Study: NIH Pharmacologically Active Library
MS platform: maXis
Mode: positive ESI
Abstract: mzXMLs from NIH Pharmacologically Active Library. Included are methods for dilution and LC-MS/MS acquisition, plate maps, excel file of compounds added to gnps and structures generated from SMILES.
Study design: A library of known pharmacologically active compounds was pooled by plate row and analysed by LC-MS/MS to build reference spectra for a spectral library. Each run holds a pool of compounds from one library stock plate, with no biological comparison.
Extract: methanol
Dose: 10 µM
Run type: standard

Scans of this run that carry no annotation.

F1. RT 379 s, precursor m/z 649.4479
x:111.1207; y:113
x:223.0813; y:138
x:235.0025; y:108
x:326.2068; y:118
x:342.1160; y:93
x:347.2299; y:128
x:356.8193; y:98
x:373.7843; y:90
x:410.4027; y:113
x:439.1082; y:95
x:494.5358; y:100
x:537.3920; y:328
x:538.3971; y:90
x:581.3089; y:90
x:582.9608; y:100
x:598.1624; y:105
x:647.3747; y:95
x:649.4467; y:999

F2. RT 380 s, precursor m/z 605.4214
x:182.9411; y:96
x:213.9320; y:102
x:228.1425; y:98
x:247.0243; y:118
x:316.8884; y:98
x:335.1571; y:91
x:358.8901; y:89
x:365.1347; y:98
x:393.2322; y:102
x:401.1415; y:89
x:420.2672; y:113
x:442.0744; y:104
x:449.7951; y:100
x:505.4079; y:102
x:523.8832; y:102
x:537.3875; y:163
x:538.3967; y:137
x:605.4203; y:999

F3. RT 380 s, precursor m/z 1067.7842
x:184.8817; y:285
x:252.2444; y:247
x:263.2097; y:247
x:271.0722; y:204
x:309.1312; y:231
x:313.1814; y:999
x:315.1795; y:252
x:401.8833; y:242
x:405.2139; y:269
x:405.6627; y:263
x:460.5124; y:252
x:489.7804; y:252
x:494.9343; y:204
x:537.3975; y:682
x:553.3739; y:999
x:553.5379; y:215
x:554.3752; y:516
x:555.3749; y:274

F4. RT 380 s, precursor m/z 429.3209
x:97.0978; y:109
x:107.0669; y:114
x:113.0086; y:89
x:157.1035; y:131
x:171.0302; y:117
x:180.9973; y:97
x:193.1561; y:97
x:197.1235; y:121
x:203.0099; y:144
x:216.9791; y:117
x:219.9946; y:119
x:229.8080; y:94
x:230.2005; y:121
x:289.9503; y:124
x:314.3391; y:117
x:336.9048; y:104
x:425.1797; y:104
x:429.3151; y:999

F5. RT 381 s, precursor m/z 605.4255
x:115.0766; y:162
x:127.0004; y:148
x:152.0310; y:208
x:195.0682; y:169
x:201.0043; y:165
x:216.9762; y:239
x:235.0025; y:144
x:316.9522; y:190
x:329.9488; y:162
x:350.2778; y:141
x:388.1731; y:134
x:403.1852; y:130
x:493.8501; y:172
x:537.3984; y:267
x:538.3882; y:211
x:539.2878; y:127
x:572.1081; y:130
x:605.4219; y:999

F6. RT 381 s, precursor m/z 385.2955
x:120.0485; y:780
x:130.0623; y:406
x:166.0819; y:905
x:185.1119; y:687
x:195.1111; y:999
x:203.0043; y:905
x:219.0097; y:468
x:231.8916; y:671
x:243.1637; y:718
x:271.9249; y:453
x:276.0760; y:640
x:278.1567; y:531
x:297.9418; y:687
x:307.2619; y:562
x:323.1119; y:515
x:328.1256; y:562
x:338.8328; y:422
x:355.2196; y:422

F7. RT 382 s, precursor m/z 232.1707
x:118.0743; y:227
x:121.0778; y:219
x:134.1110; y:236
x:144.0714; y:227
x:147.0780; y:241
x:148.1201; y:254
x:149.0833; y:227
x:157.9153; y:250
x:159.1156; y:196
x:184.1127; y:232
x:184.2220; y:259
x:185.0793; y:205
x:202.1296; y:343
x:203.1205; y:210
x:208.8678; y:245
x:216.1372; y:620
x:217.1430; y:669
x:232.1724; y:999

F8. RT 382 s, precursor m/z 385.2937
x:126.9465; y:426
x:143.1103; y:691
x:152.1095; y:632
x:181.9786; y:544
x:183.0999; y:632
x:201.1482; y:456
x:237.7964; y:500
x:245.9681; y:500
x:267.7758; y:779
x:300.9278; y:559
x:312.1163; y:529
x:314.2049; y:705
x:321.2256; y:999
x:337.2628; y:544
x:339.1479; y:500
x:343.1585; y:588
x:369.3377; y:426
x:383.2712; y:470

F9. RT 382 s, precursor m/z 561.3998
x:179.1756; y:183
x:200.0939; y:130
x:217.9652; y:120
x:259.2369; y:120
x:281.2990; y:120
x:298.8941; y:134
x:302.9475; y:120
x:324.8708; y:141
x:325.2082; y:176
x:363.0231; y:155
x:386.1952; y:162
x:394.1800; y:134
x:455.8515; y:127
x:462.2009; y:155
x:472.1165; y:141
x:504.1691; y:169
x:559.3894; y:165
x:561.3965; y:999

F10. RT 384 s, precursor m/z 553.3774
x:102.0901; y:488
x:103.0949; y:141
x:110.0950; y:153
x:117.9792; y:132
x:123.1154; y:221
x:128.1075; y:161
x:135.1132; y:168
x:223.0605; y:129
x:268.0527; y:150
x:272.3286; y:129
x:283.2613; y:885
x:284.2684; y:269
x:313.1805; y:174
x:322.7506; y:138
x:340.3176; y:999
x:341.3227; y:251
x:367.3361; y:132
x:427.0470; y:135

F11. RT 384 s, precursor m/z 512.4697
x:89.0029; y:175
x:102.0929; y:79
x:115.0195; y:222
x:121.0668; y:100
x:128.0049; y:77
x:142.9460; y:90
x:143.0172; y:999
x:144.0236; y:77
x:161.0221; y:218
x:248.1705; y:110
x:303.1450; y:81
x:311.2872; y:144
x:312.3012; y:87
x:313.2953; y:77
x:328.2156; y:79
x:369.3593; y:128
x:437.7953; y:83
x:512.4675; y:128

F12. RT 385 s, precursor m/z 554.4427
x:81.0370; y:187
x:101.0599; y:190
x:102.0921; y:583
x:121.0997; y:241
x:123.1140; y:361
x:283.2636; y:774
x:284.2655; y:424
x:315.1796; y:187
x:335.2338; y:225
x:340.3220; y:999
x:341.3199; y:727
x:342.3404; y:206
x:350.2854; y:210
x:367.3461; y:249
x:367.8019; y:179
x:431.9889; y:202
x:551.3545; y:245
x:554.4442; y:202

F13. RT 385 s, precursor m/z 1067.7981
x:162.8861; y:233
x:220.9403; y:319
x:265.9682; y:276
x:269.8546; y:221
x:313.1780; y:447
x:314.1717; y:441
x:330.8751; y:239
x:395.6832; y:239
x:449.7531; y:245
x:537.3787; y:478
x:553.3853; y:999
x:553.4726; y:484
x:553.5287; y:251
x:554.3562; y:368
x:554.3916; y:472
x:555.3573; y:343
x:555.3953; y:306
x:892.7476; y:245

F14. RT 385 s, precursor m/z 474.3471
x:103.0242; y:237
x:104.0327; y:265
x:117.9209; y:276
x:174.7937; y:221
x:191.1861; y:237
x:197.0733; y:193
x:209.1154; y:248
x:214.9347; y:287
x:218.1505; y:215
x:234.9874; y:248
x:269.0705; y:270
x:281.2324; y:221
x:297.9935; y:204
x:369.1391; y:254
x:370.3140; y:221
x:418.1932; y:199
x:474.3408; y:999
x:474.3474; y:552

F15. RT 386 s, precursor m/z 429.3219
x:129.9854; y:102
x:145.0528; y:94
x:148.1131; y:117
x:163.0743; y:77
x:177.1675; y:104
x:192.1811; y:79
x:202.1066; y:87
x:222.7608; y:94
x:255.8103; y:107
x:273.6938; y:72
x:282.1781; y:74
x:296.9434; y:126
x:311.2876; y:89
x:313.1973; y:74
x:348.1768; y:89
x:410.3510; y:79
x:420.0272; y:69
x:429.3188; y:999

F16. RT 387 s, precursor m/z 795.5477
x:110.0597; y:159
x:284.1474; y:159
x:285.1514; y:207
x:320.7911; y:155
x:332.1184; y:199
x:361.1566; y:159
x:382.8394; y:163
x:387.1430; y:191
x:414.8587; y:155
x:450.7968; y:171
x:474.2604; y:163
x:536.3714; y:155
x:537.3962; y:179
x:538.3907; y:155
x:583.6876; y:167
x:651.6162; y:227
x:707.7427; y:187
x:795.5409; y:999

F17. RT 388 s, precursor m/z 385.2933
x:127.1172; y:155
x:144.9689; y:132
x:186.1127; y:202
x:213.2691; y:132
x:230.9865; y:148
x:233.9026; y:140
x:235.0150; y:167
x:241.0952; y:222
x:255.1390; y:152
x:280.1622; y:198
x:295.9564; y:167
x:298.1724; y:171
x:310.2630; y:148
x:321.2083; y:190
x:323.3378; y:163
x:344.2328; y:132
x:344.9680; y:148
x:385.2892; y:999

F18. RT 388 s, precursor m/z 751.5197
x:146.9093; y:93
x:162.0998; y:93
x:289.6863; y:109
x:382.8082; y:91
x:390.1721; y:100
x:403.8214; y:120
x:450.7925; y:126
x:461.8594; y:82
x:535.3623; y:97
x:537.3951; y:204
x:569.3178; y:120
x:619.4214; y:95
x:631.4270; y:91
x:693.9746; y:131
x:697.3905; y:104
x:710.3766; y:106
x:749.4276; y:97
x:751.5164; y:999

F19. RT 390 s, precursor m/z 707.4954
x:160.0761; y:52
x:259.7531; y:38
x:284.1805; y:47
x:294.2327; y:44
x:328.6882; y:43
x:354.8932; y:37
x:359.1465; y:49
x:368.3362; y:39
x:371.1568; y:52
x:384.1289; y:54
x:397.1571; y:42
x:403.1610; y:40
x:525.2846; y:49
x:537.3976; y:66
x:538.3849; y:39
x:602.6735; y:42
x:614.0773; y:52
x:707.4878; y:999

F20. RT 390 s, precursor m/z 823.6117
x:71.9777; y:45
x:250.1151; y:41
x:258.1133; y:44
x:276.1453; y:43
x:288.3122; y:44
x:309.1836; y:40
x:309.2116; y:54
x:314.0995; y:71
x:323.2263; y:49
x:331.9909; y:46
x:523.6371; y:45
x:529.1625; y:44
x:537.3898; y:999
x:538.3952; y:340
x:538.4713; y:44
x:539.3968; y:129
x:539.4668; y:50
x:540.3988; y:84

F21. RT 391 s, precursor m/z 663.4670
x:159.0628; y:39
x:159.1205; y:41
x:177.0903; y:40
x:214.0221; y:45
x:235.0084; y:51
x:244.0582; y:39
x:297.0662; y:41
x:329.1104; y:42
x:346.1513; y:43
x:356.1314; y:39
x:384.1560; y:42
x:532.0414; y:40
x:535.8863; y:51
x:552.3019; y:47
x:594.2256; y:42
x:607.3886; y:43
x:650.9493; y:40
x:663.4642; y:999

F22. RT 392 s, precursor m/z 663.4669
x:135.0947; y:50
x:201.1116; y:57
x:232.9627; y:57
x:313.1405; y:52
x:325.9049; y:58
x:338.7962; y:53
x:345.1636; y:52
x:439.1911; y:58
x:442.1707; y:63
x:481.2480; y:57
x:495.1159; y:57
x:496.2414; y:64
x:549.2989; y:52
x:551.3195; y:55
x:578.2227; y:52
x:607.3949; y:117
x:608.3871; y:94
x:663.4621; y:999

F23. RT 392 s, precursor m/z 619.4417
x:144.9256; y:38
x:171.0484; y:38
x:198.9747; y:39
x:240.9637; y:55
x:242.9544; y:96
x:290.8729; y:41
x:299.9205; y:40
x:301.1420; y:41
x:331.1152; y:45
x:390.1166; y:38
x:410.1462; y:40
x:522.4630; y:47
x:537.3926; y:77
x:565.5716; y:41
x:577.3316; y:48
x:578.2418; y:42
x:588.2059; y:48
x:619.4343; y:999

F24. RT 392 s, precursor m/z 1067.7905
x:189.9414; y:246
x:253.0511; y:251
x:313.1769; y:480
x:314.1837; y:212
x:420.0348; y:212
x:424.9070; y:229
x:482.7189; y:212
x:497.7456; y:218
x:505.2066; y:206
x:527.1136; y:229
x:529.3962; y:251
x:537.3762; y:497
x:538.3928; y:206
x:547.6442; y:234
x:552.5176; y:246
x:553.3687; y:999
x:554.3742; y:709
x:556.3746; y:212

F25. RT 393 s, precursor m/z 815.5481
x:204.9970; y:193
x:297.2277; y:126
x:302.2067; y:129
x:305.2000; y:146
x:329.1142; y:123
x:338.1078; y:166
x:351.2806; y:133
x:410.4028; y:156
x:439.1958; y:209
x:469.9137; y:120
x:473.7961; y:129
x:533.0753; y:120
x:536.3246; y:136
x:537.3922; y:999
x:538.3956; y:402
x:540.3792; y:123
x:570.7142; y:139
x:754.5024; y:129

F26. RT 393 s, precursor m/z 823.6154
x:269.0215; y:188
x:293.8540; y:113
x:309.1348; y:137
x:309.1786; y:144
x:309.2152; y:120
x:311.1186; y:123
x:311.2590; y:127
x:323.3660; y:137
x:326.1565; y:137
x:395.1251; y:120
x:449.0948; y:127
x:458.7885; y:130
x:495.0362; y:127
x:537.2053; y:113
x:537.3935; y:838
x:537.6852; y:133
x:538.3965; y:999
x:571.1136; y:130

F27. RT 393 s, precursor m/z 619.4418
x:150.9507; y:43
x:168.9423; y:66
x:175.0357; y:40
x:240.9602; y:95
x:242.9504; y:59
x:258.1262; y:49
x:279.0469; y:40
x:332.2303; y:42
x:354.1699; y:46
x:367.1836; y:42
x:404.2128; y:51
x:409.1487; y:41
x:506.9527; y:47
x:537.3992; y:50
x:577.3386; y:62
x:579.3253; y:58
x:613.1505; y:42
x:619.4360; y:999

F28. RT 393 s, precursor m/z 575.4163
x:124.0391; y:61
x:231.1859; y:48
x:248.8671; y:53
x:269.1716; y:49
x:291.2395; y:51
x:341.3175; y:48
x:357.1201; y:63
x:369.1465; y:53
x:406.9987; y:57
x:409.1537; y:68
x:410.1285; y:49
x:505.3496; y:73
x:544.7043; y:59
x:551.3765; y:51
x:551.5448; y:51
x:570.6569; y:51
x:572.8080; y:73
x:575.4091; y:999

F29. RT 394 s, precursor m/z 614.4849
x:133.1722; y:445
x:159.0604; y:456
x:168.9378; y:554
x:178.9546; y:521
x:185.0522; y:554
x:186.9517; y:803
x:189.1221; y:500
x:227.2025; y:423
x:234.9842; y:456
x:240.9608; y:999
x:253.7671; y:423
x:317.0620; y:619
x:318.9111; y:608
x:355.1032; y:467
x:385.1617; y:727
x:409.1287; y:815
x:537.3892; y:543
x:612.4114; y:510

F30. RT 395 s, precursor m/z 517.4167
x:54.0555; y:70
x:77.0260; y:72
x:79.0515; y:62
x:103.0201; y:69
x:105.0011; y:100
x:115.0213; y:398
x:121.0671; y:76
x:133.0298; y:64
x:143.0148; y:999
x:144.0200; y:209
x:145.0104; y:117
x:151.1218; y:76
x:161.0273; y:221
x:203.0779; y:72
x:242.1281; y:70
x:243.1170; y:68
x:405.2137; y:80
x:481.4294; y:62

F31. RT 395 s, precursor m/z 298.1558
x:71.0167; y:241
x:107.0451; y:393
x:119.0865; y:279
x:126.9554; y:223
x:136.0503; y:625
x:138.0603; y:256
x:144.0833; y:237
x:162.9774; y:241
x:188.0724; y:232
x:189.0399; y:227
x:192.1614; y:232
x:196.0779; y:246
x:197.1217; y:232
x:200.0656; y:237
x:211.1203; y:237
x:213.0769; y:279
x:242.0886; y:999
x:298.1519; y:336

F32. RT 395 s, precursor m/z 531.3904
x:76.9911; y:42
x:104.9985; y:88
x:106.9970; y:57
x:143.0138; y:74
x:143.0412; y:55
x:161.0300; y:82
x:196.9418; y:42
x:219.2069; y:42
x:234.9955; y:64
x:239.0286; y:50
x:253.0003; y:41
x:349.1726; y:45
x:367.0114; y:43
x:374.2665; y:49
x:385.1757; y:52
x:386.1723; y:49
x:443.8167; y:43
x:531.3831; y:999

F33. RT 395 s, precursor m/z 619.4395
x:168.9385; y:716
x:196.9431; y:458
x:200.9986; y:375
x:218.9713; y:425
x:222.9624; y:391
x:226.1028; y:400
x:240.9576; y:999
x:270.1782; y:383
x:316.2367; y:375
x:331.1210; y:649
x:387.1931; y:416
x:403.1871; y:408
x:409.1470; y:658
x:537.3830; y:533
x:565.8742; y:483
x:577.3326; y:833
x:579.3365; y:425
x:617.3317; y:375

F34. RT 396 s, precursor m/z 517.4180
x:62.0723; y:60
x:68.0904; y:64
x:89.0066; y:118
x:91.0048; y:68
x:115.0211; y:336
x:119.0170; y:99
x:122.0675; y:55
x:123.0759; y:101
x:133.0291; y:115
x:135.0392; y:52
x:143.0163; y:999
x:144.0191; y:160
x:161.0266; y:80
x:162.0311; y:56
x:167.0168; y:53
x:235.8912; y:59
x:240.1470; y:65
x:244.1283; y:60

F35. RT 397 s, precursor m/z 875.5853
x:133.0620; y:104
x:189.1263; y:106
x:216.9761; y:104
x:219.1699; y:101
x:226.9626; y:123
x:272.8577; y:97
x:322.3503; y:112
x:361.1741; y:571
x:362.0946; y:101
x:362.1788; y:187
x:363.1701; y:104
x:377.8239; y:99
x:385.1921; y:101
x:407.7498; y:95
x:537.1775; y:119
x:537.3918; y:999
x:538.3948; y:296
x:539.3799; y:139

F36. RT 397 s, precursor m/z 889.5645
x:132.9885; y:230
x:236.9899; y:274
x:331.9800; y:202
x:348.4066; y:264
x:369.2154; y:202
x:373.2227; y:230
x:374.3000; y:370
x:375.2423; y:250
x:375.2864; y:216
x:376.2008; y:240
x:408.1921; y:226
x:419.2314; y:211
x:505.0991; y:230
x:537.3931; y:999
x:538.3951; y:211
x:538.4022; y:403
x:539.3950; y:336
x:603.8223; y:255

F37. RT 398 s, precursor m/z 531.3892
x:115.0183; y:233
x:143.0164; y:313
x:147.1141; y:188
x:162.9724; y:155
x:198.9605; y:140
x:202.1091; y:140
x:218.9919; y:161
x:240.1686; y:191
x:253.0035; y:188
x:255.0527; y:143
x:322.1251; y:179
x:349.1962; y:197
x:385.1641; y:203
x:386.1780; y:221
x:405.1817; y:134
x:411.9443; y:152
x:500.4042; y:176
x:531.3815; y:999

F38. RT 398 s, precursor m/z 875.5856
x:60.0783; y:166
x:219.1716; y:177
x:226.9595; y:213
x:278.1101; y:173
x:346.8924; y:180
x:361.1734; y:404
x:361.2648; y:159
x:362.1855; y:155
x:363.8540; y:224
x:365.1231; y:180
x:441.9654; y:184
x:537.1682; y:148
x:537.3948; y:999
x:538.3926; y:465
x:539.3792; y:177
x:561.2392; y:151
x:579.4052; y:188
x:594.2112; y:155

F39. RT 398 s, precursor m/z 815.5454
x:134.9998; y:236
x:145.9601; y:220
x:162.0285; y:225
x:181.0802; y:230
x:295.0732; y:200
x:298.3610; y:266
x:301.2005; y:195
x:329.1069; y:236
x:334.1266; y:200
x:436.9503; y:282
x:488.6577; y:292
x:512.9979; y:205
x:537.3887; y:999
x:538.4028; y:794
x:540.3743; y:230
x:586.0402; y:256
x:650.3911; y:241
x:813.5938; y:195

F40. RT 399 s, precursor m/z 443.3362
x:114.0923; y:53
x:148.9570; y:47
x:149.0663; y:56
x:198.9721; y:50
x:204.8317; y:49
x:234.9942; y:102
x:236.9991; y:57
x:239.8633; y:47
x:243.1357; y:48
x:261.1225; y:49
x:316.7467; y:49
x:338.2321; y:50
x:362.1590; y:56
x:388.1808; y:47
x:403.2090; y:47
x:428.4343; y:47
x:440.3143; y:61
x:443.3316; y:999

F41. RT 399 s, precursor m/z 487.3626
x:109.1011; y:150
x:150.1472; y:86
x:185.1281; y:75
x:219.8676; y:82
x:223.1051; y:104
x:267.1931; y:116
x:305.1652; y:86
x:312.2077; y:91
x:317.6612; y:111
x:329.1972; y:72
x:403.2010; y:97
x:408.8438; y:72
x:415.3000; y:72
x:459.2702; y:72
x:459.6542; y:72
x:484.4826; y:82
x:485.1005; y:84
x:487.3600; y:999

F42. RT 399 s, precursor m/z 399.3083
x:166.1537; y:96
x:177.1910; y:121
x:215.0980; y:56
x:217.1110; y:63
x:228.2477; y:107
x:230.2004; y:156
x:242.1529; y:58
x:247.0086; y:89
x:253.2062; y:68
x:277.2080; y:117
x:294.8818; y:119
x:346.7331; y:37
x:359.2144; y:58
x:363.9566; y:61
x:384.2615; y:75
x:395.4653; y:77
x:397.0144; y:77
x:399.3073; y:999

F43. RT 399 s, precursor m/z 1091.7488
x:240.9539; y:252
x:243.2071; y:112
x:315.1512; y:115
x:405.2258; y:122
x:409.1458; y:376
x:410.1581; y:164
x:411.1427; y:159
x:489.2211; y:142
x:523.1454; y:117
x:537.3909; y:112
x:572.5746; y:100
x:575.3402; y:103
x:577.3331; y:999
x:578.3459; y:369
x:579.3269; y:825
x:580.3339; y:225
x:589.2875; y:110
x:652.0673; y:107

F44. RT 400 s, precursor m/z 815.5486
x:111.0787; y:95
x:208.0374; y:102
x:216.9673; y:109
x:217.1080; y:125
x:221.0852; y:106
x:253.8812; y:95
x:274.1381; y:92
x:280.9986; y:102
x:285.0300; y:102
x:385.1594; y:102
x:388.1808; y:102
x:438.9038; y:99
x:491.6012; y:88
x:522.4264; y:102
x:537.3888; y:999
x:537.5650; y:125
x:538.3931; y:240
x:539.3927; y:171

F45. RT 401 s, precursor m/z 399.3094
x:98.9541; y:71
x:107.0857; y:69
x:110.9781; y:82
x:154.9629; y:61
x:175.0068; y:64
x:196.0798; y:62
x:216.9820; y:64
x:217.1094; y:73
x:231.0074; y:94
x:244.1299; y:103
x:251.1140; y:64
x:275.8875; y:75
x:299.1489; y:75
x:313.1510; y:89
x:320.1172; y:71
x:388.0280; y:69
x:397.3675; y:91
x:399.3079; y:999

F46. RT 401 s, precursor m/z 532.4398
x:115.0211; y:225
x:115.0574; y:235
x:119.0844; y:275
x:120.8458; y:270
x:143.0154; y:999
x:143.0413; y:375
x:145.0071; y:235
x:163.0309; y:215
x:208.9599; y:260
x:216.9844; y:489
x:252.8991; y:225
x:285.2586; y:230
x:325.2764; y:220
x:328.2086; y:230
x:341.8289; y:220
x:363.2204; y:230
x:385.1691; y:404
x:450.7792; y:265

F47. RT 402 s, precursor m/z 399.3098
x:101.9482; y:84
x:121.0712; y:78
x:123.0789; y:99
x:130.8853; y:110
x:138.0860; y:82
x:143.0769; y:82
x:200.0319; y:91
x:208.9167; y:84
x:224.1468; y:93
x:225.1521; y:102
x:233.0842; y:93
x:234.1185; y:78
x:243.1698; y:95
x:291.2734; y:97
x:318.1190; y:76
x:361.8750; y:91
x:380.3156; y:74
x:399.3049; y:999

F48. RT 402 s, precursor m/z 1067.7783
x:234.2251; y:299
x:286.0288; y:246
x:313.1836; y:331
x:331.1501; y:256
x:350.2404; y:224
x:350.8665; y:224
x:400.0301; y:246
x:536.3105; y:219
x:537.4014; y:999
x:537.4866; y:256
x:538.3480; y:299
x:538.3923; y:422
x:539.3970; y:283
x:553.3680; y:390
x:554.3687; y:219
x:555.1920; y:230
x:555.2646; y:523
x:555.3854; y:235

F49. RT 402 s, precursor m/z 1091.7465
x:129.8672; y:159
x:240.9613; y:201
x:242.9597; y:182
x:244.9546; y:103
x:409.1447; y:320
x:410.1380; y:180
x:411.1415; y:121
x:537.3917; y:350
x:538.4009; y:128
x:545.5872; y:100
x:550.2694; y:105
x:577.1844; y:100
x:577.3324; y:999
x:578.3290; y:187
x:578.3749; y:147
x:578.4283; y:107
x:579.3319; y:614
x:580.3236; y:126

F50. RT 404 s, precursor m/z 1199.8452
x:275.0682; y:130
x:343.1328; y:96
x:432.7916; y:101
x:489.0099; y:112
x:501.0769; y:96
x:537.3931; y:999
x:537.4547; y:99
x:538.3950; y:354
x:540.3880; y:99
x:573.7421; y:99
x:609.4156; y:104
x:636.7888; y:135
x:677.3591; y:101
x:685.3573; y:96
x:685.4219; y:219
x:686.4376; y:403
x:687.2838; y:96
x:689.2576; y:96

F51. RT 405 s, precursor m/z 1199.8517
x:219.1718; y:56
x:243.1700; y:62
x:310.8730; y:52
x:353.9866; y:75
x:403.4651; y:57
x:416.8430; y:51
x:450.1035; y:73
x:499.2343; y:56
x:510.0408; y:57
x:537.3926; y:999
x:538.4008; y:197
x:539.3942; y:181
x:542.8713; y:72
x:552.2371; y:55
x:553.3181; y:63
x:685.4304; y:164
x:686.4213; y:98
x:689.2370; y:53

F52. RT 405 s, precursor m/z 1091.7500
x:104.9952; y:224
x:240.9553; y:685
x:295.9732; y:224
x:382.8235; y:224
x:409.1487; y:857
x:410.1513; y:220
x:411.1548; y:633
x:431.3066; y:224
x:537.3854; y:276
x:543.3954; y:258
x:577.3312; y:999
x:578.3395; y:960
x:579.3284; y:831
x:579.4056; y:233
x:579.4583; y:224
x:580.3338; y:426
x:581.3157; y:250
x:630.6814; y:267

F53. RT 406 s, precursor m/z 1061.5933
x:71.9642; y:89
x:94.0585; y:89
x:161.0396; y:81
x:179.1543; y:999
x:180.1564; y:91
x:195.0636; y:123
x:253.1062; y:156
x:296.1468; y:81
x:297.1591; y:88
x:350.1736; y:121
x:391.2205; y:636
x:520.2726; y:84
x:538.1100; y:82
x:562.5748; y:81
x:603.2872; y:605
x:604.3054; y:109
x:606.3096; y:88
x:871.4555; y:82

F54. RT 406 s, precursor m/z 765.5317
x:162.9344; y:200
x:184.9441; y:245
x:208.9744; y:173
x:210.9904; y:191
x:218.1652; y:150
x:234.9965; y:204
x:298.0656; y:195
x:298.9356; y:182
x:321.8146; y:173
x:537.3908; y:463
x:538.3639; y:177
x:538.4100; y:159
x:539.4035; y:182
x:574.3480; y:213
x:623.9815; y:168
x:686.4443; y:173
x:763.3797; y:159
x:765.5256; y:999

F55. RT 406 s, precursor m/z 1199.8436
x:143.0175; y:105
x:256.9477; y:77
x:317.2110; y:87
x:346.7666; y:86
x:374.8935; y:100
x:416.1118; y:89
x:460.2606; y:80
x:468.6548; y:82
x:529.9277; y:95
x:537.3935; y:999
x:538.3984; y:717
x:539.3957; y:134
x:540.3815; y:86
x:545.2529; y:78
x:685.4365; y:271
x:685.5320; y:82
x:686.4389; y:80
x:744.0750; y:86

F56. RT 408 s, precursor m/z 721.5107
x:142.9913; y:99
x:175.1043; y:72
x:208.1351; y:70
x:226.9507; y:83
x:239.2381; y:80
x:285.8035; y:68
x:300.1171; y:78
x:301.1351; y:78
x:330.9005; y:83
x:380.3275; y:66
x:403.0175; y:87
x:543.8735; y:68
x:561.8339; y:74
x:563.2076; y:68
x:685.4018; y:110
x:685.4448; y:66
x:714.3388; y:74
x:721.5121; y:999

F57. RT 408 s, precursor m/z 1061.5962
x:58.9070; y:160
x:99.1007; y:150
x:113.1208; y:163
x:137.1102; y:141
x:179.0958; y:166
x:179.1545; y:999
x:180.1590; y:291
x:195.0668; y:150
x:336.1929; y:144
x:341.1743; y:132
x:391.2242; y:498
x:392.2199; y:276
x:537.3947; y:401
x:538.3865; y:153
x:556.9007; y:160
x:603.2971; y:558
x:603.3581; y:172
x:604.2990; y:175

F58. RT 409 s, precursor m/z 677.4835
x:161.9451; y:78
x:216.9704; y:92
x:221.0031; y:75
x:221.1179; y:70
x:240.0023; y:73
x:245.0078; y:71
x:378.7959; y:75
x:396.2299; y:85
x:399.1432; y:77
x:403.7851; y:83
x:481.2655; y:104
x:522.2358; y:90
x:537.3892; y:167
x:538.4037; y:102
x:539.4453; y:107
x:544.5515; y:75
x:666.0063; y:73
x:677.4785; y:999

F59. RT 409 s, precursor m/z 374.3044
x:103.9553; y:483
x:129.9875; y:406
x:132.0790; y:428
x:146.0973; y:659
x:172.9906; y:582
x:202.1064; y:439
x:246.1743; y:417
x:254.1289; y:560
x:270.1196; y:220
x:283.1851; y:494
x:288.1334; y:351
x:304.1788; y:307
x:311.7967; y:670
x:315.2221; y:571
x:319.1887; y:483
x:356.2935; y:505
x:372.3332; y:999
x:374.3004; y:296

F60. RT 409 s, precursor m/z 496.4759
x:102.0920; y:362
x:107.0857; y:314
x:123.1166; y:685
x:260.7552; y:483
x:284.2914; y:354
x:291.3416; y:435
x:303.1799; y:282
x:310.2067; y:298
x:317.1119; y:330
x:326.2502; y:346
x:339.3257; y:354
x:340.3199; y:379
x:341.1340; y:290
x:356.3573; y:403
x:367.3326; y:370
x:372.9961; y:387
x:386.3794; y:282
x:396.3868; y:999
